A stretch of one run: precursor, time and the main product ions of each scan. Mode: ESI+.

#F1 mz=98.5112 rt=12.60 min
Mass	77.9982	87.0034	87.0922	90.9466	92.0573	95.0113	96.0082	97.0089
abundance	2	56	2	3	2	4	100	1

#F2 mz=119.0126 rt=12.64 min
Mass	76.9308	78.9856	85.0060	85.9443	90.9466	93.9567	94.9452	96.0189	106.0166	107.0106	113.9619	119.0133
abundance	70	35	57	41	33	46	51	54	59	24	95	100

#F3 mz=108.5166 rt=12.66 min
Mass	77.0009	77.9983	81.9615	86.0073	87.0027	87.0290	87.9629	90.9534	94.0104	95.0117	95.0318	96.0084	97.0098	98.0138	99.9456	104.0164	105.0122	106.0149
abundance	5	7	5	15	80	7	4	5	8	47	5	100	18	20	5	21	7	13

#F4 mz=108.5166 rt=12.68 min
Mass	76.9866	77.0788	86.0066	87.0030	88.0028	90.9463	91.8956	94.0117	95.0105	95.9232	96.0083	97.0094	98.0105	99.0128	104.0173	105.0128	106.0140	107.0139
abundance	3	3	25	48	2	2	4	6	35	3	100	11	22	4	4	15	25	5

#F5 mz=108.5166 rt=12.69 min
Mass	77.9974	85.0067	86.0052	87.0026	88.9504	90.9451	92.9472	95.0112	95.0345	96.0091	98.0138	99.0093	104.0164	105.0085	106.0140	107.0147
abundance	10	11	43	67	8	5	7	63	9	100	48	7	8	7	9	32

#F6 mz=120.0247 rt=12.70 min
Mass	78.9283	85.0055	87.9359	88.9508	90.9432	91.9653	92.9635	94.0118	96.9435	97.0130	98.9430	102.9470	106.0158	108.0140	108.9570	109.0176	112.9348	112.9526	116.9682	117.9598
abundance	28	73	18	15	15	17	24	16	15	63	13	26	100	36	13	15	13	17	18	28

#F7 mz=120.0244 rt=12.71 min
Mass	78.9291	78.9827	85.0039	94.0136	96.9409	96.9943	97.0088	98.0174	103.9538	104.9543	105.9392	108.9331	109.0149	109.9661	113.9590	114.9961	116.9550	117.9564
abundance	39	11	13	40	27	15	100	19	21	14	13	17	14	23	17	13	19	24

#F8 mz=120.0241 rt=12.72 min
Mass	74.9583	76.9328	78.9313	84.9342	85.0060	85.9440	94.0091	96.9141	96.9381	97.0159	104.9381	106.0138	113.9632	115.9641	116.0152	116.9685	117.9574
abundance	20	19	30	23	49	45	20	22	32	100	20	30	27	22	26	20	19

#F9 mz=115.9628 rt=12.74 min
Mass	74.9366	75.9356	76.9400	90.9487	91.9457	91.9604	91.9947	92.9473	93.0346	94.9514	97.9518	102.9422	104.9518	109.9529	110.9575	112.0216	112.9573	115.9624
abundance	58	1	2	4	4	2	2	55	1	3	3	5	3	3	24	2	1	100

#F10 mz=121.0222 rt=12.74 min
Mass	78.9292	80.9355	88.9684	90.9439	96.9392	96.9919	97.0073	101.9383	103.8886	106.0128	106.9352	106.9503	107.0106	111.0189	112.9627	114.9512	114.9778	115.9612	116.9512	118.0194	118.9652
abundance	58	24	20	10	88	15	61	20	21	37	15	16	38	21	18	30	72	17	16	20	100

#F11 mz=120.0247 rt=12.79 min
Mass	85.0070	90.9468	93.9569	94.0107	94.9433	96.9683	97.0096	100.0125	104.9499	106.0140	108.0118	109.0124	114.0203	114.9760	116.9675	118.0227
abundance	30	15	26	33	37	17	100	22	23	63	22	66	26	17	32	44

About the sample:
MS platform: maXis
Method: RP C18 LC-MS/MS positive, maXis qTOF
Run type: blank
Dataset: AMG 500 antibiotics 09222016
MassIVE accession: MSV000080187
